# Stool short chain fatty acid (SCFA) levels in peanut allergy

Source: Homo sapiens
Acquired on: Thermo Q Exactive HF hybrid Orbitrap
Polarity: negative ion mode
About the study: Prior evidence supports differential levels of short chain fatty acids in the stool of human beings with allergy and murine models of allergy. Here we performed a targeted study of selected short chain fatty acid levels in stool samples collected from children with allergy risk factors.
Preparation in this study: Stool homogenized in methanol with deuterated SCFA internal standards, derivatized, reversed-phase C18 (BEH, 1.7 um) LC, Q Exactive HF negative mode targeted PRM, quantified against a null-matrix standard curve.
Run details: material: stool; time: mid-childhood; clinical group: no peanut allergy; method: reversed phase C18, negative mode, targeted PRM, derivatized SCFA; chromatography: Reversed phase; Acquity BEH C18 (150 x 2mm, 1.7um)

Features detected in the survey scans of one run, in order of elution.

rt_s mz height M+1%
373 348.132 5.6e3 -
373 172.958 5.5e3 -
374 356.965 8.6e3 -
374 258.066 8.0e3 -
374 356.941 6.9e3 -
374 179.981 5.2e3 -
374 391.963 1.1e4 -
374 300.932 6.4e3 -
374 199.097 5.7e3 -
374 320.064 3.0e4 -
374 325.056 1.6e4 -
374 235.991 1.6e4 -
374 353.959 1.5e4 -
374 381.102 1.2e4 -
374 381.934 9.0e3 -
374 401.991 6.0e3 -
375 174.997 2.4e4 -
375 354.967 1.0e4 -
375 355.957 9.4e3 -
375 323.939 7.2e3 -
375 421.843 7.0e3 -
375 243.011 6.9e3 -
375 402.899 6.4e3 -
375 434.874 5.6e3 -
375 178.994 5.2e3 -
375 265.851 1.1e4 -
375 227.967 7.2e3 -
375 219.863 6.2e3 -
375 164.836 5.6e3 -
376 344.137 3.3e4 18
376 249.905 5.7e3 -
376 377.845 5.3e3 -
376 433.838 5.2e3 -
376 387.877 5.1e3 -
376 168.905 6.8e3 -
376 391.889 6.3e3 -
376 318.953 6.1e3 -
376 273.919 1.1e4 -
376 369.922 7.2e3 -
376 396.882 5.5e3 -
376 290.950 5.2e3 -
376 291.866 5.1e3 -
376 174.914 2.3e4 -
376 180.929 1.2e4 -
376 309.085 5.4e3 -
377 156.915 5.7e3 -
377 222.906 5.3e3 -
377 162.982 5.2e3 -
377 314.092 2.5e4 -
377 183.913 7.6e3 -
377 400.910 7.2e3 -
377 242.876 6.2e3 -
377 324.121 6.1e3 -
377 294.129 2.3e4 19
377 392.108 1.3e4 -
377 436.878 1.1e4 -
377 316.089 8.2e3 -
377 366.179 5.8e3 -
377 410.813 5.4e3 -
377 294.915 5.1e3 -
378 291.110 1.8e4 -
378 320.119 1.5e4 -
378 323.100 1.3e4 -
378 412.098 1.3e4 -
378 365.890 9.0e3 -
378 362.148 7.9e3 -
378 346.103 7.1e3 -
378 352.129 5.9e3 -
378 291.074 5.3e3 -
378 207.051 5.3e3 -
378 347.138 2.6e4 -
378 206.057 1.9e4 -
378 298.105 1.3e4 -
378 199.899 1.1e4 -
378 336.169 9.4e3 -
378 361.101 7.6e3 -
378 232.987 5.8e3 -
379 287.079 1.9e4 -
379 174.916 1.8e4 -
379 235.864 1.1e4 -
379 295.906 6.9e3 -
379 309.880 5.4e3 -
379 209.919 5.2e3 -
379 334.082 8.6e3 -
379 250.084 6.1e3 -
379 308.907 5.7e3 -
379 377.858 5.5e3 -
379 407.873 9.6e3 -
379 231.956 5.6e3 -
380 235.990 1.6e4 -
380 181.016 1.2e4 -
380 158.014 6.3e3 -
380 279.110 1.9e4 -
380 421.047 8.2e3 -
380 226.912 6.4e3 -
380 348.860 5.8e3 -
380 194.966 5.4e3 -
380 185.043 5.3e3 -
380 168.920 5.1e3 -
380 250.047 2.4e4 -
